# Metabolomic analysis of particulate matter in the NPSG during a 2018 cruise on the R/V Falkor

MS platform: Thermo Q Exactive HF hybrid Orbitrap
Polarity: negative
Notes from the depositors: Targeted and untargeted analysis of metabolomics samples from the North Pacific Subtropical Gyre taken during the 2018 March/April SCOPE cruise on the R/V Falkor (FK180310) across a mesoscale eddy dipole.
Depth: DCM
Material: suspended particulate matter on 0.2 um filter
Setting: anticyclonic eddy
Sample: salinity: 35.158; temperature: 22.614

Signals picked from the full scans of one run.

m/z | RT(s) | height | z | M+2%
110.024 | 6 | 6.9e5 | - | -
112.998 | 6 | 6.0e5 | - | -
227.201 | 6 | 4.6e5 | - | -
112.014 | 6 | 3.9e5 | - | -
199.098 | 6 | 3.1e5 | - | -
101.034 | 6 | 2.6e5 | - | -
114.019 | 7 | 6.8e5 | - | -
72.992 | 7 | 5.6e5 | - | -
126.030 | 7 | 4.8e5 | - | -
72.008 | 7 | 4.3e5 | - | -
141.030 | 7 | 4.1e5 | - | -
88.003 | 7 | 3.5e5 | - | -
100.003 | 7 | 3.3e5 | - | -
128.034 | 7 | 2.8e5 | - | -
71.013 | 7 | 2.8e5 | - | -
101.982 | 7 | 1.8e5 | - | -
99.925 | 8 | 7.0e5 | - | -
118.926 | 8 | 4.1e5 | - | -
60.869 | 8 | 3.3e5 | - | -
199.062 | 9 | 7.1e5 | - | -
137.046 | 9 | 7.1e5 | - | -
166.957 | 9 | 7.0e5 | - | -
104.024 | 9 | 6.8e5 | - | -
180.077 | 9 | 6.7e5 | - | -
158.035 | 9 | 6.6e5 | - | -
95.060 | 9 | 6.5e5 | - | -
149.035 | 9 | 6.4e5 | - | -
226.073 | 9 | 6.2e5 | - | -
241.084 | 9 | 6.2e5 | - | -
230.104 | 9 | 6.0e5 | - | -
203.057 | 9 | 6.0e5 | - | -
243.100 | 9 | 5.7e5 | - | -
196.062 | 9 | 5.6e5 | - | -
255.100 | 9 | 5.6e5 | - | -
135.019 | 9 | 5.6e5 | - | -
94.040 | 9 | 5.3e5 | - | -
242.105 | 9 | 5.3e5 | - | -
119.035 | 9 | 5.2e5 | - | -
207.088 | 9 | 5.1e5 | - | -
240.089 | 9 | 4.9e5 | - | -
239.105 | 9 | 4.8e5 | - | -
188.094 | 9 | 4.5e5 | - | -
92.013 | 9 | 3.9e5 | - | -
257.116 | 9 | 3.5e5 | - | -
267.100 | 9 | 3.0e5 | - | -
218.104 | 9 | 2.9e5 | - | -
227.390 | 9 | 2.8e5 | - | -
152.082 | 9 | 2.5e5 | - | -
197.838 | 9 | 1.8e5 | - | -
80.011 | 10 | 4.5e5 | - | -
334.896 | 10 | 2.9e5 | - | -
184.967 | 10 | 2.0e5 | - | -
60.967 | 11 | 7.1e5 | - | -
294.904 | 11 | 4.4e5 | - | -
87.008 | 11 | 4.4e5 | - | -
115.039 | 11 | 1.8e5 | - | -
89.060 | 11 | 1.4e5 | - | -
73.028 | 12 | 3.6e5 | - | -
61.009 | 13 | 2.5e5 | - | -
60.974 | 13 | 2.1e5 | - | -
89.023 | 13 | 1.5e5 | - | -
103.039 | 13 | 1.2e5 | - | -
60.869 | 14 | 4.2e5 | - | -
200.173 | 14 | 1.5e5 | - | -
405.213 | 14 | 1.4e5 | - | -
157.086 | 14 | 1.0e5 | - | -
260.122 | 14 | 8.7e4 | - | -
61.017 | 15 | 3.9e5 | - | -
227.386 | 15 | 2.3e5 | - | -
299.150 | 15 | 1.2e5 | - | -
361.187 | 15 | 1.2e5 | - | -
169.086 | 15 | 1.2e5 | - | -
80.964 | 16 | 3.4e5 | - | -
60.869 | 17 | 5.6e5 | - | -
199.133 | 17 | 1.5e5 | - | -
393.214 | 17 | 9.9e4 | - | -
290.133 | 18 | 1.2e5 | - | -
135.970 | 19 | 4.3e5 | - | -
235.119 | 19 | 3.7e5 | - | -
119.024 | 19 | 1.9e5 | - | -
277.166 | 19 | 1.8e5 | - | -
135.067 | 19 | 1.3e5 | - | -
118.040 | 20 | 6.3e5 | - | -
61.004 | 20 | 2.2e5 | - | -
213.089 | 20 | 1.4e5 | - | -
81.045 | 21 | 7.0e5 | - | -
163.062 | 21 | 6.9e5 | - | -
171.067 | 21 | 6.5e5 | - | -
122.035 | 21 | 6.3e5 | - | -
66.009 | 21 | 6.1e5 | - | -
111.055 | 21 | 5.4e5 | - | -
138.066 | 21 | 4.6e5 | - | -
93.008 | 21 | 4.0e5 | - | -
162.066 | 21 | 4.0e5 | - | -
96.056 | 21 | 3.5e5 | - | -
108.019 | 21 | 3.3e5 | - | -
121.040 | 21 | 3.1e5 | - | -
172.062 | 21 | 3.0e5 | - | -
108.056 | 21 | 2.9e5 | - | -
149.046 | 21 | 2.8e5 | - | -
97.040 | 21 | 2.6e5 | - | -
165.077 | 21 | 2.3e5 | - | -
161.046 | 21 | 2.3e5 | - | -
198.078 | 21 | 2.1e5 | - | -
191.092 | 21 | 1.6e5 | - | -
373.187 | 21 | 1.5e5 | - | -
152.046 | 21 | 1.5e5 | - | -
183.067 | 21 | 1.2e5 | - | -
164.082 | 21 | 1.2e5 | - | -
118.926 | 21 | 9.8e4 | - | -
205.108 | 21 | 8.7e4 | - | -
273.098 | 22 | 2.9e5 | - | -
216.095 | 22 | 1.1e5 | - | -
210.059 | 22 | 9.9e4 | - | -
213.073 | 23 | 1.1e5 | - | -
146.035 | 24 | 1.7e5 | - | -
301.129 | 24 | 1.6e5 | - | -
60.870 | 25 | 5.7e5 | - | -
61.011 | 25 | 1.5e5 | - | -
345.155 | 25 | 1.2e5 | - | -
331.177 | 26 | 1.6e5 | - | -
227.092 | 26 | 1.2e5 | - | -
117.091 | 27 | 1.3e5 | - | -
199.097 | 27 | 1.3e5 | - | -
203.056 | 27 | 9.2e4 | - | -
60.957 | 28 | 2.1e5 | - | -
261.098 | 28 | 1.1e5 | - | -
227.380 | 29 | 2.2e5 | - | -
389.182 | 29 | 1.5e5 | - | -
60.975 | 29 | 1.3e5 | - | -
68.013 | 30 | 6.5e5 | - | -
235.082 | 30 | 1.8e5 | - | -
195.905 | 30 | 1.6e5 | - | -
363.166 | 30 | 1.6e5 | - | -
111.044 | 30 | 1.6e5 | - | -
101.023 | 30 | 1.4e5 | - | -
146.071 | 30 | 1.2e5 | - | -
317.124 | 30 | 9.0e4 | - | -
61.017 | 31 | 3.0e5 | - | -
365.182 | 31 | 1.0e5 | - | -
333.156 | 32 | 4.8e5 | - | -
61.027 | 32 | 2.9e5 | - | -
315.145 | 32 | 2.2e5 | - | -
349.187 | 34 | 1.6e5 | - | -
60.979 | 34 | 1.5e5 | - | -
260.122 | 34 | 1.1e5 | - | -
239.140 | 35 | 1.3e5 | - | -
393.213 | 35 | 1.1e5 | - | -
118.040 | 36 | 2.6e5 | - | -
278.133 | 36 | 2.0e5 | - | -
331.140 | 36 | 1.4e5 | - | -
75.993 | 36 | 1.1e5 | - | -
285.135 | 37 | 1.5e5 | - | -
247.082 | 37 | 1.2e5 | - | -
231.123 | 37 | 1.2e5 | - | -
103.039 | 37 | 1.2e5 | - | -
117.055 | 37 | 1.1e5 | - | -
137.940 | 37 | 1.3e5 | - | -
249.098 | 37 | 1.1e5 | - | -
293.125 | 38 | 1.6e5 | - | -
290.133 | 38 | 1.3e5 | - | -
261.135 | 38 | 1.1e5 | - | -
227.374 | 39 | 1.8e5 | - | -
61.009 | 39 | 1.8e5 | - | -
119.034 | 39 | 1.1e5 | - | -
125.034 | 40 | 1.0e5 | - | -
389.182 | 40 | 9.8e4 | - | -
317.161 | 41 | 4.1e5 | - | -
243.087 | 41 | 2.1e5 | - | -
301.129 | 41 | 1.3e5 | - | -
227.201 | 41 | 1.2e5 | - | -
200.173 | 41 | 1.2e5 | - | -
312.902 | 41 | 9.4e4 | - | -
82.029 | 43 | 4.8e5 | - | -
138.066 | 43 | 1.7e5 | - | -
345.156 | 43 | 1.5e5 | - | -
299.114 | 43 | 1.0e5 | - | -
261.098 | 44 | 1.2e5 | - | -
215.074 | 44 | 1.1e5 | - | -
60.016 | 44 | 1.1e5 | - | -
227.370 | 45 | 2.1e5 | - | -
373.187 | 45 | 1.6e5 | - | -
122.035 | 45 | 1.2e5 | - | -
215.165 | 47 | 1.2e5 | - | -
361.187 | 47 | 1.2e5 | - | -
153.091 | 47 | 1.0e5 | - | -
365.182 | 48 | 1.1e5 | - | -
166.050 | 48 | 9.7e4 | - | -
96.984 | 48 | 8.8e4 | - | -
101.023 | 48 | 1.5e5 | - | -
231.124 | 49 | 1.2e5 | - | -
75.993 | 49 | 1.1e5 | - | -
336.328 | 49 | 9.5e4 | - | -
205.108 | 49 | 9.1e4 | - | -
103.039 | 50 | 1.5e5 | - | -
301.166 | 51 | 1.3e5 | - | -
260.122 | 51 | 1.3e5 | - | -
157.086 | 52 | 1.2e5 | - | -
245.139 | 53 | 1.6e5 | - | -
61.037 | 53 | 1.5e5 | - | -
60.869 | 54 | 6.3e5 | - | -
111.044 | 54 | 1.5e5 | - | -
61.005 | 54 | 1.4e5 | - | -
213.073 | 54 | 1.2e5 | - | -
375.203 | 55 | 2.2e5 | - | -
227.365 | 55 | 2.1e5 | - | -
349.187 | 55 | 1.6e5 | - | -
124.998 | 55 | 1.5e5 | - | -
137.035 | 55 | 8.7e4 | - | -
123.901 | 56 | 1.6e5 | - | -
76.990 | 56 | 1.4e5 | - | -
293.124 | 57 | 1.3e5 | - | -
92.024 | 58 | 4.6e5 | - | -
68.013 | 58 | 4.1e5 | - | -
131.035 | 58 | 3.0e5 | - | -
75.008 | 58 | 2.0e5 | - | -
144.056 | 58 | 1.7e5 | - | -
111.055 | 58 | 1.8e5 | - | -
336.328 | 58 | 1.5e5 | - | -
100.039 | 58 | 1.4e5 | - | -
99.925 | 58 | 1.2e5 | - | -
137.940 | 59 | 1.1e5 | - | -
219.087 | 60 | 5.2e5 | - | -
273.135 | 60 | 4.9e5 | - | -
117.091 | 60 | 1.4e5 | - | -
146.071 | 60 | 1.3e5 | - | -
285.135 | 60 | 1.2e5 | - | -
391.198 | 61 | 2.4e5 | - | -
83.049 | 61 | 1.4e5 | - | -
169.086 | 61 | 1.3e5 | - | -
101.023 | 61 | 1.2e5 | - | -
349.187 | 61 | 1.2e5 | - | -
95.979 | 62 | 4.3e5 | - | -
347.171 | 62 | 2.7e5 | - | -
329.161 | 62 | 1.4e5 | - | -
124.051 | 63 | 2.1e5 | - | -
247.119 | 63 | 1.9e5 | - | -
157.086 | 63 | 1.4e5 | - | -
405.213 | 65 | 1.5e5 | - | -
61.017 | 66 | 5.5e5 | - | -
213.073 | 66 | 1.1e5 | - | -
227.201 | 66 | 1.1e5 | - | -
84.008 | 67 | 1.6e5 | - | -
260.122 | 67 | 1.4e5 | - | -
343.176 | 67 | 9.2e4 | - | -
171.067 | 68 | 3.6e5 | - | -
60.957 | 68 | 2.3e5 | - | -
110.035 | 68 | 2.0e5 | - | -
231.124 | 68 | 1.5e5 | - | -
99.019 | 68 | 1.5e5 | - | -
206.075 | 68 | 1.4e5 | - | -
108.019 | 68 | 1.2e5 | - | -
109.076 | 68 | 1.1e5 | - | -
105.045 | 68 | 5.3e5 | - | -
120.056 | 68 | 4.6e5 | - | -
134.035 | 68 | 3.7e5 | - | -
107.024 | 68 | 2.8e5 | - | -
301.166 | 68 | 1.6e5 | - | -
311.169 | 68 | 1.3e5 | - | -
200.173 | 68 | 1.2e5 | - | -
227.362 | 69 | 2.2e5 | - | -
157.015 | 69 | 9.7e4 | - | -
60.982 | 70 | 6.3e5 | - | -
82.029 | 70 | 5.0e5 | - | -
68.013 | 70 | 4.8e5 | - | -
65.013 | 70 | 4.5e5 | - | -
65.997 | 70 | 3.5e5 | - | -
111.055 | 70 | 3.0e5 | - | -
186.078 | 70 | 2.5e5 | - | -
95.024 | 70 | 2.1e5 | - | -
125.035 | 70 | 1.8e5 | - | -
75.993 | 70 | 1.3e5 | - | -
239.140 | 70 | 1.1e5 | - | -
393.213 | 70 | 1.0e5 | - | -
88.039 | 71 | 1.4e5 | - | -
249.098 | 71 | 1.2e5 | - | -
169.086 | 71 | 1.2e5 | - | -
93.008 | 72 | 1.3e5 | - | -
205.159 | 72 | 7.0e4 | - | -
121.051 | 74 | 3.3e5 | - | -
319.140 | 74 | 1.7e5 | - | -
103.039 | 74 | 1.4e5 | - | -
60.974 | 75 | 2.0e5 | - | -
205.108 | 76 | 1.1e5 | - | -
293.161 | 77 | 1.5e5 | - | -
305.124 | 78 | 2.0e5 | - | -
60.979 | 78 | 1.5e5 | - | -
101.034 | 78 | 1.2e5 | - | -
200.173 | 78 | 1.1e5 | - | -
61.036 | 79 | 2.3e5 | - | -
227.359 | 79 | 2.2e5 | - | -
61.017 | 80 | 4.7e5 | - | -
83.049 | 80 | 1.5e5 | - | -
405.213 | 80 | 1.4e5 | - | -
285.135 | 80 | 1.3e5 | - | -
365.182 | 80 | 1.1e5 | - | -
215.165 | 82 | 1.4e5 | - | -
125.060 | 82 | 1.0e5 | - | -
195.905 | 83 | 1.7e5 | - | -
61.027 | 84 | 2.8e5 | - | -
61.009 | 84 | 2.2e5 | - | -
227.092 | 84 | 1.4e5 | - | -
357.192 | 84 | 1.0e5 | - | -
105.045 | 85 | 6.2e5 | - | -
123.055 | 85 | 5.9e5 | - | -
68.013 | 85 | 5.7e5 | - | -
81.045 | 85 | 5.6e5 | - | -
148.051 | 85 | 5.1e5 | - | -
134.035 | 85 | 5.0e5 | - | -
133.051 | 85 | 4.8e5 | - | -
82.029 | 85 | 4.8e5 | - | -
171.067 | 85 | 4.8e5 | - | -
136.051 | 85 | 4.7e5 | - | -
163.062 | 85 | 4.7e5 | - | -
130.040 | 85 | 4.7e5 | - | -
121.051 | 85 | 4.6e5 | - | -
150.066 | 85 | 4.4e5 | - | -
157.051 | 85 | 4.2e5 | - | -
118.040 | 85 | 4.1e5 | - | -
186.078 | 85 | 3.8e5 | - | -
122.035 | 85 | 3.8e5 | - | -
131.035 | 85 | 3.7e5 | - | -
111.055 | 85 | 3.4e5 | - | -
95.024 | 85 | 3.3e5 | - | -
99.019 | 85 | 3.2e5 | - | -
110.035 | 85 | 3.1e5 | - | -
147.066 | 85 | 2.9e5 | - | -
124.051 | 85 | 2.7e5 | - | -
96.056 | 85 | 2.7e5 | - | -
162.066 | 85 | 2.5e5 | - | -
149.994 | 85 | 2.2e5 | - | -
75.993 | 85 | 1.7e5 | - | -
97.040 | 85 | 1.7e5 | - | -
111.019 | 85 | 1.5e5 | - | -
153.091 | 85 | 1.1e5 | - | -
117.019 | 85 | 9.8e4 | - | -
135.067 | 85 | 8.5e4 | - | -
119.034 | 86 | 1.2e5 | - | -
123.044 | 86 | 8.9e4 | - | -
109.941 | 86 | 8.6e4 | - | -
100.039 | 87 | 1.5e5 | - | -
359.172 | 87 | 1.3e5 | - | -
287.150 | 88 | 1.2e5 | - | -
60.869 | 89 | 5.2e5 | - | -
271.119 | 89 | 2.6e5 | - | -
287.114 | 89 | 1.8e5 | - | -
311.169 | 89 | 1.8e5 | - | -
162.959 | 89 | 1.4e5 | - | -
247.082 | 89 | 1.2e5 | - | -
157.015 | 89 | 9.4e4 | - | -
345.156 | 90 | 1.3e5 | - | -
78.918 | 90 | 1.1e5 | - | -
260.122 | 90 | 1.1e5 | - | -
114.935 | 91 | 6.8e5 | - | -
336.328 | 91 | 1.6e5 | - | -
246.930 | 92 | 1.6e5 | - | -
405.213 | 92 | 1.6e5 | - | -
60.974 | 93 | 1.3e5 | - | -
60.869 | 94 | 5.8e5 | - | -
61.003 | 94 | 4.6e5 | - | -
61.027 | 94 | 3.0e5 | - | -
61.010 | 94 | 2.0e5 | - | -
206.075 | 94 | 1.0e5 | - | -
203.056 | 94 | 1.0e5 | - | -
60.967 | 94 | 7.1e5 | - | -
331.140 | 94 | 1.6e5 | - | -
329.161 | 94 | 1.4e5 | - | -
166.054 | 95 | 6.7e5 | - | -
293.176 | 95 | 3.9e5 | - | -
124.998 | 95 | 1.5e5 | - | -
200.173 | 95 | 1.2e5 | - | -
431.229 | 95 | 1.1e5 | - | -
299.150 | 96 | 1.3e5 | - | -
111.044 | 96 | 1.3e5 | - | -
103.039 | 96 | 1.3e5 | - | -
255.124 | 96 | 1.0e5 | - | -
89.023 | 97 | 1.3e5 | - | -
60.870 | 98 | 6.5e5 | - | -
171.138 | 98 | 4.9e5 | - | -
229.144 | 98 | 1.8e5 | - | -
257.140 | 98 | 1.7e5 | - | -
401.088 | 98 | 1.5e5 | - | -
122.966 | 98 | 1.4e5 | - | -
249.098 | 98 | 1.2e5 | - | -
393.214 | 98 | 1.2e5 | - | -
99.019 | 98 | 1.0e5 | - | -
301.166 | 99 | 1.9e5 | - | -
209.094 | 100 | 5.9e5 | - | -
135.970 | 100 | 4.8e5 | - | -
225.113 | 100 | 1.3e5 | - | -
161.045 | 100 | 9.6e4 | - | -
317.125 | 100 | 8.1e4 | - | -
65.013 | 101 | 3.7e5 | - | -
172.138 | 101 | 2.7e5 | - | -
131.035 | 101 | 1.7e5 | - | -
253.145 | 101 | 1.7e5 | - | -
107.024 | 101 | 1.6e5 | - | -
114.019 | 101 | 1.5e5 | - | -
123.044 | 101 | 1.1e5 | - | -
358.262 | 102 | 1.1e5 | - | -
